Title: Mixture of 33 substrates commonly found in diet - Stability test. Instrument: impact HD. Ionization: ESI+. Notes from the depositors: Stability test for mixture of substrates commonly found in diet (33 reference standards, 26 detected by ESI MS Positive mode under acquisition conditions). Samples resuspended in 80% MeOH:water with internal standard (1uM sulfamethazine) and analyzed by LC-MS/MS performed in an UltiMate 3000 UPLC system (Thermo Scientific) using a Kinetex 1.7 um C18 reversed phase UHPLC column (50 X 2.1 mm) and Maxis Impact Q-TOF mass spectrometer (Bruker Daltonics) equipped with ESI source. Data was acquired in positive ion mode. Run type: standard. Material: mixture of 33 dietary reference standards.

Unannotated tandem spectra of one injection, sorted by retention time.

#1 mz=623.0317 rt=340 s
```
269.9364 [3.8]
289.9427 [4.3]
291.9391 [3.9]
311.9491 [3.8]
331.9554 [8.1]
333.9492 [3.7]
351.9580 [6.4]
353.9560 [4.8]
393.9706 [17.0]
413.9764 [12.2]
415.9706 [10.9]
455.9882 [16.2]
457.9840 [3.9]
475.9934 [20.9]
477.9893 [32.1]
540.0059 [82.5]
541.0113 [10.0]
558.0168 [32.2]
623.0330 [100.0]
```

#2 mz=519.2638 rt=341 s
```
251.0450 [4.2]
307.1113 [6.4]
363.1726 [8.4]
519.2601 [100.0]
```

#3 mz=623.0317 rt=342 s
```
289.9442 [4.4]
291.9386 [4.3]
331.9536 [10.6]
351.9599 [6.6]
353.9560 [4.5]
393.9714 [18.4]
413.9786 [11.4]
415.9716 [12.7]
455.9867 [15.6]
457.9845 [7.5]
475.9929 [19.1]
477.9896 [37.8]
478.9926 [3.8]
540.0060 [89.4]
541.0104 [8.3]
558.0172 [32.7]
559.0190 [4.8]
623.0322 [100.0]
```

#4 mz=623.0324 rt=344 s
```
289.9431 [6.5]
291.9398 [4.3]
331.9543 [9.6]
351.9610 [7.1]
353.9558 [3.9]
393.9714 [18.6]
395.9672 [4.6]
413.9768 [12.7]
415.9724 [11.5]
455.9861 [19.8]
457.9827 [6.2]
475.9938 [23.2]
477.9897 [35.3]
478.9881 [3.4]
540.0058 [82.2]
541.0103 [10.6]
558.0180 [31.6]
623.0317 [100.0]
```

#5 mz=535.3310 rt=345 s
```
107.9650 [10.7]
193.0858 [3.8]
196.9973 [7.9]
251.0510 [20.2]
307.1113 [54.2]
308.1159 [8.0]
363.1748 [100.0]
364.1761 [27.1]
419.2335 [40.2]
420.2436 [8.7]
441.2160 [17.4]
475.3016 [5.4]
476.3021 [4.1]
497.2777 [80.4]
498.2883 [13.7]
532.3935 [7.3]
533.3854 [4.4]
```

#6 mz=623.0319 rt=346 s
```
289.9438 [3.4]
331.9542 [6.3]
351.9615 [5.7]
353.9565 [4.5]
393.9709 [13.4]
413.9784 [8.0]
415.9742 [11.1]
455.9882 [14.3]
457.9809 [5.0]
475.9936 [15.1]
477.9897 [30.1]
478.9911 [3.8]
540.0063 [76.6]
541.0106 [8.6]
558.0167 [32.6]
623.0319 [100.0]
```

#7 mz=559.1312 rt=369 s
```
107.9672 [3.2]
223.0637 [7.6]
224.0628 [3.7]
225.0622 [6.4]
287.0109 [4.6]
288.0159 [3.3]
299.0580 [3.6]
301.0654 [5.4]
302.0655 [3.3]
356.0675 [3.6]
373.1013 [4.7]
519.2645 [4.1]
559.1296 [100.0]
```

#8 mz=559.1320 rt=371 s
```
223.0616 [16.4]
225.0479 [16.4]
227.0405 [8.9]
283.0687 [4.5]
285.0131 [16.3]
299.0642 [8.5]
300.0701 [6.0]
301.0590 [8.6]
355.0705 [4.2]
356.0840 [4.7]
357.0693 [15.8]
358.0620 [5.8]
559.1329 [100.0]
```

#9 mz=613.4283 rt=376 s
```
242.8466 [2.4]
613.4315 [100.0]
```

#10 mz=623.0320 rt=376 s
```
289.9436 [4.9]
331.9553 [6.6]
351.9585 [6.1]
353.9574 [5.0]
393.9715 [14.3]
395.9664 [4.1]
413.9771 [11.2]
415.9720 [13.1]
455.9886 [13.9]
457.9822 [3.7]
475.9940 [18.6]
477.9897 [28.1]
478.9888 [3.9]
540.0066 [79.6]
541.0091 [8.5]
558.0156 [28.5]
559.0217 [4.0]
623.0320 [100.0]
```

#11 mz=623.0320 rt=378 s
```
289.9441 [3.8]
331.9529 [7.1]
351.9601 [5.9]
393.9716 [14.7]
413.9768 [12.2]
415.9721 [11.9]
455.9900 [14.3]
457.9854 [4.8]
475.9932 [16.9]
477.9893 [29.7]
478.9890 [4.6]
540.0057 [76.7]
541.0089 [9.5]
558.0168 [25.9]
623.0323 [100.0]
```

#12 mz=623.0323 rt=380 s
```
289.9437 [4.7]
291.9402 [3.7]
331.9525 [7.0]
351.9599 [6.6]
353.9577 [5.1]
393.9710 [15.2]
395.9665 [3.7]
413.9767 [10.3]
415.9715 [14.8]
455.9873 [15.2]
457.9836 [3.6]
475.9922 [17.7]
477.9895 [28.8]
540.0063 [75.9]
541.0080 [10.0]
558.0176 [26.8]
559.0202 [3.4]
623.0320 [100.0]
```
